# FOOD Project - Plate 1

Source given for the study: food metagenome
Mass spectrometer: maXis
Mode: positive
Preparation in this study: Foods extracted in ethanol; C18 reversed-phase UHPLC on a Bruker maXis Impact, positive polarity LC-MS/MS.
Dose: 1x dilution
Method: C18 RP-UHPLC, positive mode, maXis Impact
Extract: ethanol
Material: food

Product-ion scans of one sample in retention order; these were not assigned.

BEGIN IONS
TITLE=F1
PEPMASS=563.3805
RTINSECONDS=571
243.1562 20
244.1567 5
271.1817 10
293.2036 11
321.2339 20
322.2405 5
437.3512 5
447.2986 9
475.3284 18
476.3342 5
560.3841 8
560.8849 9
561.3771 5
563.3802 100
END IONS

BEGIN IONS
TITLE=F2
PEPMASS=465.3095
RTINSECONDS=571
71.0860 16
95.0841 14
127.1099 14
155.1392 24
271.1884 27
293.1647 15
355.2792 42
356.2840 16
465.3104 100
END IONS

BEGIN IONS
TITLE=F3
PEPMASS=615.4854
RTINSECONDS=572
95.0837 11
109.0987 10
121.0991 9
123.1146 7
135.1134 10
149.1293 8
261.2163 19
335.2148 8
335.2522 30
337.2673 27
541.4519 8
597.4738 17
598.4786 8
615.4835 100
END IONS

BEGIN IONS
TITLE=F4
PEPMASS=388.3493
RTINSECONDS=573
105.0673 100
106.0710 9
122.0941 23
284.2878 8
285.2944 3
388.3506 53
END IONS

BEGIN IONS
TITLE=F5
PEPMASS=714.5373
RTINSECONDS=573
233.2213 5
250.2477 9
262.2475 100
263.2513 21
272.2530 6
280.2577 13
504.4670 5
516.4670 21
517.4702 9
518.4819 5
534.4771 17
535.4807 6
696.5242 6
697.5291 4
END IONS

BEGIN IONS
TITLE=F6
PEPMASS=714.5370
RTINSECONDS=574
233.2218 5
245.2211 4
250.2480 12
262.2477 100
263.2504 19
272.2533 5
280.2582 13
504.4661 7
516.4656 21
517.4715 10
518.4797 5
534.4761 15
535.4811 7
696.5278 7
END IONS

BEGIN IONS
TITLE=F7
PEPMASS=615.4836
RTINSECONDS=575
109.0995 41
119.0834 33
123.1151 27
133.0849 38
135.1146 56
147.1131 50
261.2157 45
273.1828 36
335.2108 52
335.2497 100
337.2668 69
597.4782 39
598.4786 27
613.4165 94
END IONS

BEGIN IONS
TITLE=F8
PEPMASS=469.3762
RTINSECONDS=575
466.5239 100
467.5280 54
469.3780 25
END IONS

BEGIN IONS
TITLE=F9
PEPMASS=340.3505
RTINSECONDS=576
71.0489 1
85.0999 1
88.0737 13
89.0780 1
184.0695 2
270.3105 1
338.3296 1
340.3505 100
END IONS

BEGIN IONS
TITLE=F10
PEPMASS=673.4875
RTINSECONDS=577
184.0697 36
185.0729 1
337.2277 9
338.2309 2
393.2523 4
671.4739 2
673.4871 100
END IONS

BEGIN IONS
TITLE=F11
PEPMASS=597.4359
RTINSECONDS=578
85.0992 2
133.0838 2
141.1604 1
171.1323 2
277.2154 1
299.1888 1
317.2010 22
318.2077 4
319.2119 3
595.4211 2
597.4373 100
END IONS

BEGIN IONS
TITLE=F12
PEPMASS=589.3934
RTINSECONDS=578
109.0993 5
127.1096 5
135.1132 7
155.1050 8
195.0951 9
271.1852 16
277.2106 13
299.2117 7
319.2185 24
335.2123 18
501.3470 9
587.3672 7
587.4167 5
589.3956 100
END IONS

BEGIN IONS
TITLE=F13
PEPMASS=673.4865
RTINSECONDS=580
184.0699 100
671.4717 10
673.4878 66
END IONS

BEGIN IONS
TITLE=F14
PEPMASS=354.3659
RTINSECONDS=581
88.0743 1
102.0893 1
284.2889 39
285.2928 7
354.3659 100
END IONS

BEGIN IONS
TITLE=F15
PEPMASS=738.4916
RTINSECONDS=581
95.0834 3
133.0825 4
141.1612 5
164.0052 6
184.0699 4
261.2169 4
263.2314 7
304.2520 4
306.2728 46
307.2751 10
337.2681 6
597.4757 100
598.4781 46
599.4819 13
END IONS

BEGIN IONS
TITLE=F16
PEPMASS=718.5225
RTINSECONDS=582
239.2323 7
247.2377 4
264.2632 4
265.2492 5
272.2531 4
282.2741 9
308.2879 5
536.4938 40
537.4962 15
554.5033 14
555.5068 5
577.5076 100
578.5112 43
579.5123 8
END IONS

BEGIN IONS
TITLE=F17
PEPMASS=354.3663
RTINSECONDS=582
116.1052 3
158.1501 4
284.2893 47
285.2914 11
354.3655 100
END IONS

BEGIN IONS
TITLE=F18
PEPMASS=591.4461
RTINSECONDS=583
133.0832 4
271.1854 8
291.1882 8
293.1993 4
299.2159 5
319.2183 17
335.2140 16
445.2849 5
501.3458 10
503.3589 4
529.3774 4
589.3964 90
589.9031 14
591.4457 100
END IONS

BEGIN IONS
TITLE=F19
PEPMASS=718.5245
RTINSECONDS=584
239.2323 6
264.2636 9
265.2485 6
272.2536 9
282.2738 20
518.4833 6
536.4932 80
537.4966 31
538.5021 5
554.5040 24
555.5068 8
577.5079 100
578.5108 45
579.5143 8
END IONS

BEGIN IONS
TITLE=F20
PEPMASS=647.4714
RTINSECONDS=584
89.0567 2
133.0857 2
177.1079 3
184.0692 6
313.2705 2
333.1946 3
335.2120 11
335.2568 1
337.2283 2
391.2379 5
644.4462 2
644.4954 3
645.4551 13
647.4733 100
END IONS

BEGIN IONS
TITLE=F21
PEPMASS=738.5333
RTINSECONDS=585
120.9632 6
164.0053 20
184.0695 7
306.2735 36
307.2750 7
577.5073 12
578.5151 5
597.4740 17
598.4778 7
599.4865 13
600.4928 5
697.4645 9
698.4719 3
738.5324 100
END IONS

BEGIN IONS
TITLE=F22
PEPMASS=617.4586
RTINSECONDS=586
217.1226 9
299.2157 5
319.2200 9
335.2118 15
335.2491 5
336.2138 4
336.2561 7
529.3727 5
539.9949 10
596.4642 7
614.4745 33
615.4124 24
615.4708 9
617.4606 100
END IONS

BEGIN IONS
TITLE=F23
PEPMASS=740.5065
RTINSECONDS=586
120.9643 11
164.0057 31
265.2460 9
306.2735 53
307.2743 14
577.5089 16
597.4745 14
599.4896 17
600.4906 10
603.5225 100
604.5258 21
697.4628 11
738.5346 57
740.5067 27
END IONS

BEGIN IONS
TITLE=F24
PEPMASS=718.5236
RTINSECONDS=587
95.0837 4
184.0693 5
239.2322 5
265.2482 6
272.2533 3
282.2743 9
308.2886 6
536.4926 29
537.4959 10
554.5028 8
555.5062 4
577.5074 100
578.5109 44
579.5134 8
END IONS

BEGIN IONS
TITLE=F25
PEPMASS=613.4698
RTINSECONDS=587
95.0833 9
109.0990 12
133.0974 11
135.1139 12
147.1144 9
149.1282 10
261.2150 16
299.2159 17
319.2183 9
335.2506 24
595.4570 10
611.4119 100
611.9140 60
613.4686 69
END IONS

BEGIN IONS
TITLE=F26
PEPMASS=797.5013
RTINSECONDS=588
133.0828 4
184.0697 100
185.0726 6
519.2816 8
653.5370 4
737.4589 3
797.5014 35
END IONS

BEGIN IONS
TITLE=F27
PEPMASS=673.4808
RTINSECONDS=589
85.0995 4
89.0564 5
117.0888 10
133.0838 13
141.1614 9
175.1290 4
177.1092 10
184.0701 100
185.0740 4
199.2021 6
221.1544 4
491.2726 5
549.3103 5
671.4730 20
END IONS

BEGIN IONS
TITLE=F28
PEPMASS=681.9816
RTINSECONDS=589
85.1002 10
89.0595 9
117.0890 13
133.0833 29
141.1607 19
177.1097 19
184.0697 100
185.0731 12
191.1234 9
250.1796 9
272.1919 9
287.1971 10
491.2665 10
679.4435 20
END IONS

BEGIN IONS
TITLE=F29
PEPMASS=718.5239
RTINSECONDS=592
109.0984 3
184.0699 10
239.2321 6
265.2472 6
308.2883 5
577.5082 100
578.5116 45
579.5136 8
END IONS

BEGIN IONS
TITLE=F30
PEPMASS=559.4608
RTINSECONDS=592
81.0688 68
95.0836 80
107.0822 22
109.1000 57
121.0981 26
123.1152 43
135.1142 28
137.1302 30
147.1140 27
149.1302 21
262.2466 25
279.2267 100
280.2318 24
559.4598 36
END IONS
